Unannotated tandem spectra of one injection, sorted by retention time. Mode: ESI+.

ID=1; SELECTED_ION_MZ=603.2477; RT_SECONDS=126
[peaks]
137.060:0.05  175.039:0.03  233.060:0.03
235.076:0.03  249.092:0.07  253.088:0.03
263.072:0.03  265.088:0.04  277.085:0.15
278.093:0.03  282.089:0.04  283.097:0.04
295.096:0.11  306.089:0.04  307.097:0.12
311.091:0.05  321.101:0.04  322.105:0.05
325.107:0.13  336.123:0.07  337.130:0.13
354.133:0.20  355.137:0.04  372.144:1.00
373.147:0.18

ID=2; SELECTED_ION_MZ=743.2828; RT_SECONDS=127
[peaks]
137.061:0.07  175.040:0.03  235.077:0.04
249.092:0.04  263.073:0.04  269.080:0.03
277.086:0.14  282.091:0.05  283.097:0.04
295.096:0.13  306.093:0.06  307.096:0.13
309.113:0.04  311.092:0.06  321.101:0.05
322.107:0.05  325.106:0.15  326.111:0.04
336.123:0.09  337.129:0.15  354.134:0.24
355.136:0.04  372.145:1.00  373.147:0.19

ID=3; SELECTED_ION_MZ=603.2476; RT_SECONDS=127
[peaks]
137.061:0.09  175.038:0.05  235.075:0.05
237.093:0.04  249.091:0.09  263.072:0.04
265.087:0.07  277.085:0.19  278.089:0.04
282.087:0.04  283.094:0.06  293.078:0.04
295.096:0.14  296.103:0.03  297.112:0.04
306.088:0.05  307.097:0.15  311.091:0.05
321.100:0.05  322.107:0.10  325.108:0.13
336.123:0.07  337.130:0.10  354.133:0.19
355.142:0.05  372.145:1.00  373.150:0.20

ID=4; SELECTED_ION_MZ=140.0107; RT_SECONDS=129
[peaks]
78.994:0.27  79.019:0.14  88.992:0.14
92.982:0.10  97.007:1.00  99.003:0.85
101.993:0.07  106.942:0.13  108.998:0.16
109.963:0.06  110.949:0.05  111.008:0.13
117.013:0.28  118.018:0.11  119.015:0.23
124.967:0.37  125.003:0.16  125.971:0.24
126.987:0.14

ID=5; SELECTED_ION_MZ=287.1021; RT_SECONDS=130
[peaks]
96.081:0.08  114.090:0.08  119.018:0.10
119.063:0.07  119.087:0.05  130.066:0.12
146.007:0.09  154.089:0.06  157.078:0.05
159.056:0.05  161.002:0.05  162.029:0.09
162.971:0.04  182.070:0.06  183.089:0.05
187.948:0.11  188.069:0.06  197.023:0.08
205.033:0.06  216.047:0.03  229.061:0.83
230.056:0.05  252.988:0.05  260.994:0.05
269.105:0.07  287.100:1.00

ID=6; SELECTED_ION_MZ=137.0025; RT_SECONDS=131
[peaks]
74.013:0.04  76.985:0.06  77.987:0.31
85.953:0.04  85.981:0.04  86.007:0.13
86.991:1.00  87.988:0.12  90.946:0.04
95.010:0.98  95.999:0.60  97.006:0.04
102.949:0.11  104.012:0.47  105.012:0.05
107.000:0.04  108.010:0.04  109.988:0.06
116.009:0.32  125.011:0.28

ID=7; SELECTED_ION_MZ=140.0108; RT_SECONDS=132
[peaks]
76.961:0.06  78.995:0.13  80.025:0.08
80.990:0.25  81.018:0.06  90.989:0.06
97.008:0.81  99.004:1.00  104.957:0.06
106.956:0.07  108.947:0.06  110.010:0.14
113.020:0.08  118.997:0.07  119.015:0.29
122.986:0.04  124.964:0.29  125.002:0.18
125.955:0.05  125.972:0.13  127.000:0.12
135.954:0.05

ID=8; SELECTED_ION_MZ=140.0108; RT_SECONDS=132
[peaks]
76.963:0.06  78.996:0.24  80.023:0.03
80.977:0.10  80.992:0.24  88.992:0.04
90.989:0.03  91.943:0.04  92.987:0.14
93.981:0.09  94.975:0.04  95.038:0.05
97.008:1.00  97.996:0.07  99.004:0.70
100.004:0.06  101.996:0.05  103.993:0.07
106.016:0.04  106.954:0.11  107.961:0.04
108.967:0.08  109.000:0.04  109.962:0.06
110.009:0.09  116.996:0.04  117.016:0.03
119.011:0.09  120.997:0.05  124.081:0.06
124.966:0.12  125.000:0.08  125.975:0.17
135.052:0.04

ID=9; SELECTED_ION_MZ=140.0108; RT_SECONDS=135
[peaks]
70.995:0.14  78.995:0.33  80.992:0.62
81.016:0.20  88.993:0.46  90.989:0.21
93.982:0.28  97.010:1.00  99.002:0.99
100.005:0.19  109.010:0.21  109.996:0.23
117.013:0.12  118.995:0.49  120.982:0.15
122.081:0.11  122.969:0.26  123.977:0.14
124.967:0.79  125.000:0.10  125.971:0.13
126.960:0.10  127.952:0.15  127.991:0.16

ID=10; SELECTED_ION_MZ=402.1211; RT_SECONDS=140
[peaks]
91.055:0.06  121.010:0.03  121.029:0.23
135.047:0.05  139.037:0.03  147.046:0.27
148.999:0.03  149.025:0.37  149.059:0.08
163.041:0.08  167.036:0.10  175.040:0.66
176.042:0.07  179.035:0.90  180.039:0.06
192.065:0.32  193.050:0.98  194.051:0.06
204.073:0.03  206.080:0.10  207.081:0.04
210.076:0.10  224.093:0.03  251.076:0.04
277.039:0.03  279.074:0.03  295.060:0.03
323.063:0.04  385.078:0.03  402.118:1.00

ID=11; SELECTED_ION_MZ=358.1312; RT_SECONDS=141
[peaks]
137.060:0.58  147.044:0.53  150.057:0.24
159.046:0.17  165.072:0.36  173.066:0.15
175.040:0.23  189.069:0.30  193.067:0.28
207.079:0.52  211.068:0.28  217.063:0.16
233.060:0.22  234.065:0.19  235.076:0.22
240.065:0.17  249.092:0.49  261.051:0.17
262.063:0.21  263.072:0.26  265.086:0.24
266.059:0.17  267.101:0.22  275.056:0.13
277.094:0.46  279.068:0.26  283.099:0.14
292.102:0.18  293.082:0.25  297.123:0.15
305.063:0.18  307.095:0.34  311.090:0.26
325.108:1.00  326.110:0.15  358.128:0.78

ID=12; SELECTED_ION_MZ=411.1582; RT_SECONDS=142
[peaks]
147.046:0.07  211.073:0.03  233.060:0.03
238.053:0.04  249.055:0.13  250.061:0.04
251.074:0.05  262.091:0.04  264.044:0.06
265.049:0.04  266.054:0.06  268.074:0.03
272.985:0.03  277.052:0.25  279.066:0.14
280.076:0.03  281.080:0.06  290.089:0.06
294.053:0.13  295.060:0.04  307.068:0.08
309.076:1.00  310.081:0.19  322.116:0.05
335.077:0.07  337.072:0.16  350.104:0.19
368.113:0.37  380.112:0.24  381.113:0.03

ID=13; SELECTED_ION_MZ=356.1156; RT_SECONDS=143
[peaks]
135.045:0.22  150.069:0.25  176.067:0.30
177.074:0.14  189.072:0.13  192.070:0.15
193.066:0.14  205.067:0.28  221.059:0.25
233.061:0.27  234.068:0.21  235.075:0.16
247.067:0.16  248.071:0.26  251.071:0.15
261.059:0.53  262.058:0.19  263.071:0.17
263.095:0.18  264.081:0.13  278.079:0.38
279.069:0.29  289.048:0.24  291.063:0.16
291.088:0.14  293.082:0.30  295.102:0.14
305.075:0.21  306.076:0.67  307.081:0.21
308.095:0.23  320.093:0.45  321.101:1.00
322.083:0.33  323.090:0.22  338.102:0.93

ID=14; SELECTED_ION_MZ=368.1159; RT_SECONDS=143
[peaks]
135.045:0.04  233.059:0.04  236.046:0.06
238.063:0.07  249.054:0.06  250.088:0.05
251.070:0.09  261.053:0.04  264.044:0.04
266.057:0.09  267.066:0.07  277.052:0.07
278.061:0.05  278.078:0.05  279.064:0.14
280.071:0.04  280.097:0.06  290.058:0.04
291.062:0.06  292.063:0.06  293.071:0.07
294.054:0.13  307.064:0.17  308.093:0.10
309.076:1.00  310.079:0.17  321.076:0.06
322.085:0.20  323.092:0.08  334.106:0.05
335.079:0.07  336.086:0.29  337.088:0.04
350.103:0.16  351.110:0.93  352.113:0.17

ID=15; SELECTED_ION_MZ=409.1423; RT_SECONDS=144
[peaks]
146.060:0.04  147.059:0.02  236.042:0.03
238.062:0.07  239.070:0.02  249.052:0.07
251.073:0.05  266.061:0.05  268.073:0.02
277.054:0.06  279.063:0.04  281.084:0.03
291.066:0.02  293.049:0.02  294.054:0.09
307.081:0.02  309.075:0.29  310.082:0.06
312.089:0.02  323.065:0.02  332.087:0.02
335.072:0.03  336.084:0.02  337.073:0.12
347.114:0.03  348.104:0.04  349.104:0.02
350.104:0.04  368.112:0.02  374.047:0.02
376.109:0.05  377.103:0.02  378.042:0.02
391.133:0.21  394.115:0.02  409.140:1.00

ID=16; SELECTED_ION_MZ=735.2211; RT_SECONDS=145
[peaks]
243.087:0.04  294.053:0.05  307.059:0.05
307.086:0.03  309.076:0.90  310.080:0.23
320.089:0.03  322.082:0.12  323.090:0.09
324.100:0.05  335.073:0.03  336.086:0.16
350.103:0.58  351.109:1.00  352.112:0.11
368.114:0.24  369.124:0.04

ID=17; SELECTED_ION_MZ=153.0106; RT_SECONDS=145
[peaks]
74.929:0.44  78.995:0.70  79.020:0.09
90.986:0.21  97.007:1.00  100.946:0.04
101.013:0.46  104.958:0.13  104.994:0.17
106.970:0.12  108.989:0.10  109.013:0.31
110.020:0.40  115.023:0.18  118.018:0.19
118.984:0.07  120.024:0.09  123.009:0.23
135.902:0.08  138.996:0.04  140.980:0.74
141.018:0.36  141.986:0.08  142.983:0.13
143.970:0.16

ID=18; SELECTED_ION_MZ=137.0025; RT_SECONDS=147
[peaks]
71.001:0.03  74.956:0.03  77.987:0.13
81.048:0.03  86.002:0.27  86.992:0.45
87.056:0.04  87.111:0.03  87.928:0.04
95.009:1.00  95.999:0.77  100.101:0.03
104.016:0.40  108.017:0.04  109.987:0.03
116.006:0.17  116.995:0.04  120.964:0.08
125.010:0.10  134.980:0.07

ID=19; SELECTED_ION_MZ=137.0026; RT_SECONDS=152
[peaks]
71.006:0.03  73.982:0.04  74.972:0.05
76.997:0.06  77.988:0.46  82.040:0.05
86.004:0.23  86.072:0.03  86.992:1.00
87.995:0.11  94.865:0.06  95.009:0.73
95.999:0.82  97.003:0.10  100.001:0.07
102.952:0.04  104.014:0.43  108.017:0.03
116.007:0.11  125.011:0.06

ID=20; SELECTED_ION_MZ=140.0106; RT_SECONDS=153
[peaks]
78.979:0.12  78.997:0.29  80.995:0.20
88.994:0.15  89.926:0.06  89.995:0.19
97.009:1.00  98.012:0.15  99.003:0.40
101.984:0.28  106.951:0.11  108.971:0.13
110.009:0.25  117.017:0.11  118.993:0.11
122.989:0.19  124.962:0.36  125.954:0.10
126.977:0.07  126.999:0.06  127.954:0.11
127.970:0.09  129.972:0.06

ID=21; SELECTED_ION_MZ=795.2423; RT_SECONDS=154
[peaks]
274.067:0.03  278.055:0.03  279.069:0.05
289.047:0.03  292.071:0.08  297.075:0.04
307.063:0.07  309.043:0.06  309.078:0.06
320.067:0.25  321.074:0.10  322.081:0.04
323.068:0.03  324.062:0.45  325.070:0.14
334.073:0.05  339.087:1.00  340.093:0.17
341.089:0.06  348.086:0.06  349.092:0.14
350.102:0.12  352.104:0.05  353.099:0.05
365.091:0.04  366.099:0.69  367.099:0.09
380.114:0.30  381.118:0.11  382.124:0.05
398.124:0.46  399.122:0.04

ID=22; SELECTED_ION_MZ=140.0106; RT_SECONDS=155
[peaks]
78.995:0.45  80.991:0.22  88.992:0.07
89.995:0.09  95.009:0.11  97.008:1.00
98.010:0.09  99.004:0.46  102.996:0.07
103.982:0.07  111.956:0.07  117.014:0.19
120.981:0.05  123.990:0.07  124.965:0.34
125.956:0.06  125.972:0.06  132.899:0.10

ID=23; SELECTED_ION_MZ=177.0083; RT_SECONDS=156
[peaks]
76.995:0.06  77.985:0.04  86.003:0.26
86.994:0.15  87.996:0.08  95.010:1.00
96.005:0.19  97.004:0.10  102.953:0.04
104.015:0.37  105.013:0.12  108.995:0.07
116.006:0.22  117.004:0.22  117.995:0.06
125.011:0.11  146.008:0.07  147.006:0.10

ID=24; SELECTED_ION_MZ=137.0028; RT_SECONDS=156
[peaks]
77.988:0.16  86.002:0.36  86.992:0.60
87.996:0.06  94.002:0.03  95.010:1.00
96.000:0.73  99.005:0.07  104.015:0.35
116.007:0.13  120.968:0.04  125.010:0.12

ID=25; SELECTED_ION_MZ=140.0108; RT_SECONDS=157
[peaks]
78.996:0.17  80.991:0.19  88.991:0.22
97.007:1.00  99.004:0.90  107.947:0.12
108.969:0.06  109.943:0.10  109.978:0.05
110.009:0.19  111.001:0.10  117.016:0.18
119.014:0.09  124.968:0.28  124.992:0.06
125.975:0.09  126.951:0.07  126.984:0.24

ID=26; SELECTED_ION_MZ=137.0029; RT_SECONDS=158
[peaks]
77.094:0.03  77.987:0.23  78.013:0.04
78.989:0.04  86.003:0.34  86.992:1.00
87.030:0.03  87.927:0.06  87.998:0.04
91.984:0.04  95.009:1.00  95.999:0.94
97.004:0.07  99.005:0.04  102.954:0.03
104.014:0.54  125.011:0.11

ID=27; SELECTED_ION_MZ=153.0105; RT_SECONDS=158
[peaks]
72.933:0.09  78.996:0.70  79.020:0.09
88.966:0.05  88.995:0.26  90.978:0.17
97.008:1.00  99.013:0.09  100.946:0.16
104.994:0.14  106.997:0.10  107.014:0.08
108.925:0.10  108.960:0.07  108.989:0.29
109.014:0.08  111.025:0.11  116.999:0.14
118.016:0.45  120.942:0.18  120.991:0.14
123.010:0.39  123.977:0.10  127.021:0.12
132.013:0.11  140.980:0.40  141.019:0.70
141.984:0.35  142.989:0.16

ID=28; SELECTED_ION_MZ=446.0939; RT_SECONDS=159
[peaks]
221.063:0.09  233.061:0.10  248.065:0.08
249.057:0.14  261.054:0.13  262.061:0.08
263.054:0.12  264.075:0.11  277.087:0.08
278.056:0.10  278.091:0.22  279.065:0.33
289.040:0.13  290.049:0.10  291.064:0.11
292.073:0.10  293.059:0.08  294.081:0.09
295.080:0.08  305.073:0.11  306.050:0.10
306.077:0.30  307.061:0.21  308.048:0.07
308.085:0.07  321.077:0.43  322.084:0.38
323.087:0.08  332.084:0.09  334.070:0.39
349.095:1.00  350.099:0.07  351.077:0.26
367.103:0.27  368.082:0.10  368.107:0.09

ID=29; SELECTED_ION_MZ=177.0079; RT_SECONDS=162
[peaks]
76.998:0.10  86.003:0.24  86.999:0.12
87.997:0.07  91.055:0.03  95.009:1.00
96.005:0.23  97.004:0.13  104.014:0.45
105.013:0.13  108.997:0.04  116.007:0.19
117.004:0.11  118.001:0.13  125.011:0.07
126.011:0.07  146.007:0.05  147.006:0.08

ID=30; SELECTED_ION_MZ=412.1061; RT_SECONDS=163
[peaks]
235.036:0.06  237.056:0.03  250.062:0.03
251.062:0.05  253.085:0.04  261.052:0.06
262.048:0.06  263.062:0.03  264.042:0.07
265.052:0.06  266.064:0.04  269.084:0.03
278.060:0.06  279.068:0.06  280.066:0.04
290.046:0.04  291.051:0.06  292.063:0.05
293.045:0.33  294.052:0.07  306.070:0.04
308.067:0.06  309.074:0.11  311.092:0.06
319.049:0.05  320.056:0.28  321.068:0.11
334.070:0.11  335.072:0.03  337.073:0.06
352.081:1.00  353.087:0.18

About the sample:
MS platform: Maxis II HD Bruker q-TOF
Preparation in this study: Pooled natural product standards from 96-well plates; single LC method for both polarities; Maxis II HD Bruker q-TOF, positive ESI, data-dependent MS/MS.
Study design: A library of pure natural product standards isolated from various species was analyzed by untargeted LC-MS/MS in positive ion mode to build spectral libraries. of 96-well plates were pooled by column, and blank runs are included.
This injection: run type: standard
Dataset: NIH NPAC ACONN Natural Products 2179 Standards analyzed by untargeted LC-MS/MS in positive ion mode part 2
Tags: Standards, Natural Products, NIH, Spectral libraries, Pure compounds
